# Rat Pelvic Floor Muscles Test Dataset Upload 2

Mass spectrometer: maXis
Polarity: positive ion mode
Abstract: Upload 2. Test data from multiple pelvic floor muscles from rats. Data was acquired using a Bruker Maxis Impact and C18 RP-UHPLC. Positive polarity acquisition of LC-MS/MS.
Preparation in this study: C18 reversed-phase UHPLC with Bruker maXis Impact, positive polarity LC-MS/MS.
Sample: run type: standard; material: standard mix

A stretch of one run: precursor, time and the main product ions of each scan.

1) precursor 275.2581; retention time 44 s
++++ [> 60 %]:
195.0872
+++ [25–60 %]:
138.0666
++ [5–25 %]:
139.0686	149.0211	196.0914
+ [≤ 5 %]:
123.0464

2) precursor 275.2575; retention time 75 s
++++ [> 60 %]:
195.0882
+++ [25–60 %]:
138.0660
++ [5–25 %]:
91.0553	139.0740	196.0900

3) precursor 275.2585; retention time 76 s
++++ [> 60 %]:
195.0876
+++ [25–60 %]:
138.0663
++ [5–25 %]:
196.0857
+ [≤ 5 %]:
85.0307	110.0740	139.0679

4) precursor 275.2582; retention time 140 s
++++ [> 60 %]:
195.0867
+++ [25–60 %]:
138.0654
++ [5–25 %]:
196.0905
+ [≤ 5 %]:
121.0637	139.0769

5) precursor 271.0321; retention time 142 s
++++ [> 60 %]:
195.0870
+++ [25–60 %]:
108.0455	138.0656	156.0121
++ [5–25 %]:
92.0491	109.0467	110.0685	196.0892
+ [≤ 5 %]:
95.0885	116.0279	157.0165

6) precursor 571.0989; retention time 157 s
++++ [> 60 %]:
301.0733
++ [5–25 %]:
226.0256	293.0128	302.0737
+ [≤ 5 %]:
156.0104	271.0337	294.0119	295.1177	303.0670	323.0554

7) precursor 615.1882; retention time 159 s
++++ [> 60 %]:
337.1054
++ [5–25 %]:
301.0725	338.1087
+ [≤ 5 %]:
195.0862	302.0799

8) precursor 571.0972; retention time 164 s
++++ [> 60 %]:
301.0722
++ [5–25 %]:
293.0120	302.0756
+ [≤ 5 %]:
226.0258	294.0163	295.1157	295.1510	303.0733	311.0240

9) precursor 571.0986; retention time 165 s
++++ [> 60 %]:
301.0730
++ [5–25 %]:
293.0127	302.0749	303.0699
+ [≤ 5 %]:
295.0066

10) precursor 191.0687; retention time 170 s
++++ [> 60 %]:
138.0655
++ [5–25 %]:
83.0620	110.0708	117.9642	123.0438

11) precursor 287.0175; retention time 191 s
++++ [> 60 %]:
108.0444	156.0109
+++ [25–60 %]:
92.0502
++ [5–25 %]:
65.0415	109.0468	110.0639	130.0164	132.0152	157.0127	158.0079
+ [≤ 5 %]:
68.0511	78.0387	82.0298	84.0829	93.0503	107.0917	123.0858	165.0884	200.0700	231.1290	247.0902

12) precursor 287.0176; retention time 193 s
++++ [> 60 %]:
108.0450	156.0113
+++ [25–60 %]:
92.0504
++ [5–25 %]:
110.0597	130.0175
+ [≤ 5 %]:
65.0418	95.0886	109.0470	131.0201	157.0125	158.0056	175.0752

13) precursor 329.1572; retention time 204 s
++++ [> 60 %]:
149.0597
+++ [25–60 %]:
105.0341
++ [5–25 %]:
110.0719	183.0606	195.0880	255.1199

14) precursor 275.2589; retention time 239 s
++++ [> 60 %]:
195.0874
+++ [25–60 %]:
138.0671
++ [5–25 %]:
139.0706	196.0915
+ [≤ 5 %]:
81.0700	117.0722

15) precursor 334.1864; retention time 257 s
++++ [> 60 %]:
149.0593
+++ [25–60 %]:
105.0348
++ [5–25 %]:
150.0623
+ [≤ 5 %]:
84.0799	99.0458	109.0647	111.0444	111.0819	123.0808	195.0899

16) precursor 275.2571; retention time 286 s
++++ [> 60 %]:
191.0854	218.1090	233.1322
+++ [25–60 %]:
91.0551	105.0706	117.0698	138.0658	155.0864	179.0858	195.0875	203.0856	204.0928	205.1022
++ [5–25 %]:
84.0819	129.0689	141.0714	178.0781	190.0790	192.0948	193.0990	196.0920	217.1019
+ [≤ 5 %]:
79.0563	109.1012	115.0545	154.0800	207.1165	219.1113	234.1353

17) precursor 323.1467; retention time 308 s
++++ [> 60 %]:
209.0778	323.1441
+++ [25–60 %]:
99.0433	121.1007	123.0408	158.0733	195.0837

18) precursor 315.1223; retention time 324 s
++++ [> 60 %]:
149.0597
+++ [25–60 %]:
105.0336
++ [5–25 %]:
111.0476	113.0585	121.1027	123.0792	123.1155	133.0659	139.0763	143.0934	150.0640	179.1019	199.0765
+ [≤ 5 %]:
255.1223

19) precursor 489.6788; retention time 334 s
++++ [> 60 %]:
342.1177
+++ [25–60 %]:
268.0966	328.1022
++ [5–25 %]:
269.1000	314.0863	319.0987	333.1135	343.1208	388.1071
+ [≤ 5 %]:
276.0903	286.1071	294.1017	305.0828	315.0892	316.0858	329.1054	334.1017	344.1147	378.0846	489.6785

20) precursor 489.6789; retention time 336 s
++++ [> 60 %]:
342.1177
+++ [25–60 %]:
268.0966	314.0864	328.1018
++ [5–25 %]:
269.1009	319.0974	333.1138	334.0982	343.1212	388.1076
+ [≤ 5 %]:
276.0913	286.1079	294.1011	305.0839	315.0879	316.0840	329.1050	333.3423	336.1193	344.1126	378.0868	389.1116	489.6783

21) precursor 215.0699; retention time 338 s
++++ [> 60 %]:
184.1124
+++ [25–60 %]:
123.0807	212.1066
++ [5–25 %]:
121.1044

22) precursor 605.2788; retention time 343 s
++++ [> 60 %]:
336.1199
++ [5–25 %]:
123.0415	123.0807	137.0583	165.0515	179.0658	181.0824	195.0927	197.0774	211.0955	271.1093	337.1220	415.1923
+ [≤ 5 %]:
113.0594	125.0613	125.0964	157.0979	193.0836	237.1190	253.1038	255.1185	285.1285	291.1558	295.1123	327.1408	329.1505	338.1242	403.1772

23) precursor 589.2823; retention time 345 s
++++ [> 60 %]:
336.1203
++ [5–25 %]:
113.0600	123.0401	137.0574	138.0644	179.0703	181.0824	195.0878	197.0775	251.1245	337.1199
+ [≤ 5 %]:
115.0757	121.0633	123.0821	137.0968	193.0800	193.1186	194.0887	207.1016	209.0783	223.0945	225.1114	253.1086	255.1235	268.1005	271.1172	273.1040	278.1870	279.1551	287.0773	293.1374	327.1430	329.1614

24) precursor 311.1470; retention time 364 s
++++ [> 60 %]:
268.0981
++ [5–25 %]:
93.0719	95.0848	109.1006	116.9896	123.0817	123.1161	149.0595	152.9436	170.9826	179.0678	181.0891	212.1167	225.0397	286.1045

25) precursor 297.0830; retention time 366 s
++++ [> 60 %]:
283.0290
+++ [25–60 %]:
225.0420	266.9992
++ [5–25 %]:
73.0489	91.0583	121.1001	137.0973	226.0408	227.0324	265.0200	267.9991	268.9960	281.0500	284.0313	285.0232
+ [≤ 5 %]:
95.0871	123.0447	207.0343	247.0084	266.0197	282.0494

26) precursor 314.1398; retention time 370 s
++++ [> 60 %]:
268.0967
+++ [25–60 %]:
149.0598	225.0437
++ [5–25 %]:
105.0339	123.0796	137.0958	212.1076	223.0648	226.0401	269.1006	283.0246	286.1051
+ [≤ 5 %]:
111.0429	121.0989	181.0840

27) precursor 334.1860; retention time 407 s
++++ [> 60 %]:
149.0590
++ [5–25 %]:
105.0336	107.0869	109.0641	115.0741	123.0818	123.1161	124.0833	150.0637	175.0274
+ [≤ 5 %]:
119.0843	135.1143	226.0482

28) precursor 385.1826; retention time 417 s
++++ [> 60 %]:
225.0429
+++ [25–60 %]:
223.0622	299.0612
++ [5–25 %]:
123.0441	123.0814	137.0571	139.0766	167.0556	179.1045	255.1198	283.0301
+ [≤ 5 %]:
73.0494	95.0864	107.0885	111.0800	119.0840	121.0646	134.9783	137.0963	149.0451	149.1336	163.0776	163.1091	165.1330	181.0840	197.0780	227.0189	281.0627	285.0095

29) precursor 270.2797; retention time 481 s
++++ [> 60 %]:
270.2791
++ [5–25 %]:
71.0899	102.0927	121.1019	123.0807	149.0968
+ [≤ 5 %]:
107.0861	121.0639

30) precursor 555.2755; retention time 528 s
++++ [> 60 %]:
195.0886
+++ [25–60 %]:
123.0417	181.0828	237.1095
++ [5–25 %]:
121.0630	137.0568	139.0750	153.0518	153.0898	163.0713	165.0501	165.0877	177.0882	179.0698	179.1038	181.0471	191.1056	193.0835	197.0802	209.0783	235.1313	239.0900	249.1101	251.1248	253.1051	253.1412	255.1224	279.1188	283.1155	295.1177	295.1520	297.1285	309.1336	311.1458	323.1455	369.1816
